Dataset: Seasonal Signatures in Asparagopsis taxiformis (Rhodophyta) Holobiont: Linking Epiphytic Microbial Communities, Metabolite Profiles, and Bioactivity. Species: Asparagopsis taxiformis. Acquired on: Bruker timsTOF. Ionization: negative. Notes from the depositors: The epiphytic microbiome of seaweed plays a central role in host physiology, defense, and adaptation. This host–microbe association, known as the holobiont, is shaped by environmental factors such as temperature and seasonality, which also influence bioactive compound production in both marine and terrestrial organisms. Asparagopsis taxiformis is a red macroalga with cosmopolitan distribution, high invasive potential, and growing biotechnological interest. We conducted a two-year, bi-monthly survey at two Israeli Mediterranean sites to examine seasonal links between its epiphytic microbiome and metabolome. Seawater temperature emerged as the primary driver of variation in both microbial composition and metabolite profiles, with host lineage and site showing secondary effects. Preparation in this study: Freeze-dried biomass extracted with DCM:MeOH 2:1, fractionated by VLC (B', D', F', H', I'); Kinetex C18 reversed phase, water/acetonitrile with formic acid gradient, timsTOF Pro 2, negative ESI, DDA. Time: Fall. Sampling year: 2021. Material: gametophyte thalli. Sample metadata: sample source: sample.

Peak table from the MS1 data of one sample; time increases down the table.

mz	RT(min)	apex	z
927.469	10.55	8.9e3	1
905.441	10.55	8.0e3	1
759.517	10.55	7.6e3	1
617.482	10.58	9.8e4	1
564.463	10.58	1.8e4	1
833.365	10.58	1.5e4	1
661.472	10.58	1.2e4	1
663.487	10.58	8.9e3	-
645.477	10.61	5.1e5	1
671.492	10.61	4.4e5	1
885.558	10.61	1.5e4	-
422.840	10.61	1.3e4	2
871.542	10.61	9.0e3	-
861.514	10.61	5.8e3	-
450.296	10.64	2.6e4	-
326.271	10.64	7.2e3	1
855.526	10.64	4.7e3	-
687.488	10.67	1.1e4	1
769.546	10.71	1.3e5	1
743.531	10.71	9.4e3	1
690.283	10.71	6.0e3	-
419.151	10.71	4.3e3	1
701.593	10.74	6.1e5	1
641.573	10.74	1.2e5	1
435.848	10.74	3.6e4	2
593.373	10.74	3.0e4	1
587.339	10.74	2.8e4	1
786.671	10.74	2.0e4	-
861.575	10.74	1.5e4	1
872.700	10.74	8.8e3	1
417.340	10.74	8.6e3	1
236.916	10.74	8.5e3	-
552.364	10.74	8.3e3	-
729.625	10.74	8.1e3	-
843.429	10.74	7.6e3	-
697.507	10.74	7.4e3	1
611.329	10.74	7.3e3	-
644.575	10.74	6.6e3	1
501.416	10.74	4.9e3	1
561.438	10.74	4.5e3	-
514.809	10.74	4.1e3	-
704.299	10.77	4.4e5	1
659.492	10.77	3.2e5	1
654.302	10.77	3.7e4	1
721.501	10.77	3.1e4	1
1175.775	10.77	2.5e4	1
162.983	10.77	1.1e4	-
535.352	10.77	1.1e4	-
409.012	10.77	8.9e3	-
849.575	10.77	4.6e3	-
718.314	10.80	9.4e5	1
312.291	10.80	2.0e5	1
747.517	10.80	1.5e5	1
694.270	10.80	1.2e5	1
423.027	10.80	4.1e4	1
598.275	10.80	1.2e4	1
935.405	10.80	8.5e3	-
658.291	10.80	5.9e3	1
221.067	10.80	4.8e3	-
909.391	10.80	4.4e3	-
578.269	10.80	4.3e3	-
677.549	10.83	2.9e5	1
773.533	10.83	2.1e5	1
336.327	10.83	4.8e4	1
306.199	10.83	1.7e4	-
396.348	10.83	1.7e4	1
443.242	10.83	1.6e4	1
623.452	10.83	1.3e4	-
569.329	10.83	4.8e3	1
509.362	10.86	1.6e5	1
239.078	10.86	3.9e4	1
635.452	10.86	1.9e4	1
621.437	10.86	1.4e4	1
611.408	10.86	7.0e3	-
821.645	10.86	5.6e3	1
366.166	10.86	5.5e3	-
172.843	10.86	4.9e3	-
473.385	10.89	3.6e5	1
533.406	10.89	2.7e5	1
533.352	10.89	5.5e4	1
802.523	10.89	5.0e4	1
484.306	10.89	2.3e4	1
643.575	10.89	2.1e4	-
791.543	10.89	1.9e4	1
551.362	10.89	1.9e4	-
653.458	10.89	1.6e4	1
331.285	10.89	9.8e3	1
705.592	10.89	9.1e3	-
478.866	10.89	9.1e3	2
307.196	10.89	6.7e3	-
675.488	10.89	5.0e3	1
815.588	10.93	4.8e4	1
881.542	10.93	3.6e4	1
801.572	10.93	3.4e4	1
552.463	10.93	3.0e4	1
785.669	10.93	2.9e4	-
867.526	10.93	2.4e4	1
857.496	10.93	1.6e4	1
828.538	10.93	8.2e3	-
833.526	10.93	6.6e3	-
597.368	10.93	4.9e3	1
553.362	10.93	4.7e3	-
847.379	10.93	4.5e3	-
668.318	10.96	5.3e3	1
730.627	10.96	4.9e3	-
755.566	10.96	4.3e3	1
685.508	10.99	7.9e4	1
875.591	10.99	1.3e4	1
787.671	10.99	8.3e3	-
677.449	10.99	8.3e3	1
648.311	10.99	7.5e3	1
662.327	10.99	7.4e3	1
682.333	10.99	4.3e3	-
915.598	11.02	1.9e5	1
951.575	11.02	4.6e4	1
961.604	11.02	3.5e4	1
831.526	11.02	2.1e4	1
913.582	11.02	1.5e4	1
817.510	11.02	1.5e4	1
755.495	11.02	1.4e4	-
578.479	11.02	1.1e4	1
741.479	11.02	9.0e3	-
807.480	11.02	8.2e3	1
735.522	11.02	5.6e3	1
548.424	11.02	4.5e3	-
311.296	11.05	4.8e4	-
740.640	11.05	1.5e4	1
715.609	11.05	1.3e4	-
761.533	11.05	1.1e4	1
161.100	11.05	9.8e3	-
187.877	11.05	8.1e3	-
279.813	11.05	4.9e3	-
457.861	11.05	4.8e3	2
288.778	11.05	4.2e3	-
687.578	11.08	6.3e5	-
126.905	11.08	3.9e5	-
689.580	11.08	1.3e5	1
716.597	11.08	2.9e4	1
680.619	11.08	2.8e4	1
100.934	11.08	2.2e4	-
380.714	11.08	1.9e4	-
726.625	11.08	1.8e4	1
871.457	11.08	4.7e3	1
485.271	11.08	4.7e3	-
116.928	11.11	2.7e5	-
529.462	11.11	3.2e4	1
117.929	11.11	3.1e4	-
781.509	11.11	2.6e4	1
767.493	11.11	2.0e4	1
337.311	11.11	2.0e4	1
365.164	11.11	1.7e4	-
114.934	11.11	1.5e4	-
757.465	11.11	1.1e4	1
353.342	11.14	8.1e3	1
500.879	11.14	5.1e3	2
673.507	11.17	1.2e5	1
689.502	11.17	2.5e4	1
623.452	11.17	2.4e4	1
434.308	11.17	2.1e4	1
130.944	11.17	1.3e4	-
699.523	11.17	8.6e3	1
715.518	11.17	5.4e3	1
436.855	11.20	4.8e3	-
364.322	11.20	4.4e3	-
182.989	11.22	4.5e3	-
282.280	11.27	2.2e4	1
460.343	11.27	1.2e4	1
672.273	11.27	6.0e3	1
686.308	11.29	1.5e5	1
700.324	11.29	7.3e4	1
676.279	11.29	1.4e4	1
516.288	11.29	7.9e3	1
640.302	11.29	5.0e3	1
787.549	11.33	1.0e4	1
566.479	11.46	1.3e4	1
997.609	11.48	1.6e4	1
983.594	11.48	1.0e4	1
973.565	11.48	6.6e3	1
937.588	11.48	4.1e3	1
236.916	11.55	2.2e4	-
238.912	11.57	1.9e4	-
378.852	11.59	4.3e3	-
122.969	11.68	5.9e4	-
118.924	11.68	2.7e4	-
318.885	11.68	1.4e4	1
200.893	11.70	2.1e4	-
382.842	11.70	6.4e3	-
384.837	11.70	6.3e3	-
240.908	11.70	6.1e3	-
466.804	11.70	4.2e3	-
178.945	11.73	1.3e4	-
180.941	11.73	9.4e3	-
298.879	11.73	6.4e3	-
300.875	11.73	5.8e3	-
100.968	11.73	5.2e3	-
322.877	11.73	4.6e3	-
278.872	11.75	9.0e3	-
276.875	11.77	3.3e4	-
136.892	11.79	2.8e4	-
135.895	11.79	9.3e3	-
198.897	11.79	6.7e3	-
158.939	11.79	5.5e3	-
134.895	11.81	8.1e4	-
277.875	11.81	6.9e3	-
132.900	11.81	4.5e3	-
226.830	11.83	1.1e4	1
274.880	11.91	4.4e3	-
352.861	11.92	5.2e3	-
196.903	11.92	4.6e3	-
240.871	12.04	6.1e3	-
195.906	12.18	7.7e3	-
312.914	12.19	1.0e4	-
440.860	12.19	9.5e3	-
284.867	12.19	4.5e3	-
294.904	12.21	1.4e4	-
334.896	12.23	2.2e4	-
400.868	12.23	2.1e4	-
100.986	12.23	5.6e3	-
176.895	12.23	5.0e3	-
141.017	12.23	4.9e3	-
612.797	12.23	4.5e3	-
194.906	12.25	4.5e4	-
228.932	12.25	1.6e4	-
144.975	12.25	5.2e3	-
178.903	12.27	4.8e3	-
188.939	12.28	2.3e4	-
272.883	12.28	6.0e3	-
206.950	12.30	1.2e4	-
244.875	12.30	8.1e3	-
506.832	12.30	6.5e3	-
390.832	12.32	4.3e3	-
400.868	13.61	6.0e3	-
144.965	13.67	4.5e3	-
299.044	13.69	4.2e3	-
221.067	13.71	6.0e3	-
239.078	13.73	4.3e4	1
261.060	13.73	8.8e3	1
339.003	13.73	4.3e3	-
293.176	13.76	4.4e4	1
236.106	13.76	1.4e4	-
221.155	13.76	9.0e3	-
301.052	13.76	4.3e3	-
138.910	13.81	7.0e3	-
156.921	13.87	4.5e3	-
244.875	13.88	7.5e3	-
178.903	13.92	5.9e3	-
235.121	13.94	8.2e3	-
221.155	13.94	6.4e3	-
339.200	14.17	6.6e3	-
199.170	14.30	4.3e3	-
419.151	14.34	4.9e3	-
365.164	14.35	1.2e4	1
701.593	14.41	9.1e3	-
305.198	14.42	3.0e4	-
389.309	14.42	1.8e4	1
329.288	14.44	1.6e4	1
687.578	14.44	4.2e3	1
702.596	14.46	5.2e3	-
473.385	14.47	1.3e4	1
641.573	14.47	5.4e3	1
306.199	14.49	7.2e3	-
533.406	14.51	6.9e3	-
467.286	14.51	6.8e3	1
690.283	14.51	6.7e3	1
677.549	14.53	1.1e4	-
679.548	14.53	5.7e3	1
444.244	14.53	5.3e3	-
407.265	14.54	2.9e4	1
445.239	14.54	7.6e3	-
136.892	14.54	5.0e3	-
443.242	14.58	1.7e4	-
509.361	14.58	8.4e3	1
678.552	14.61	5.4e3	-
205.160	14.63	4.8e4	1
236.916	14.65	6.5e3	-
227.202	14.74	2.7e4	1
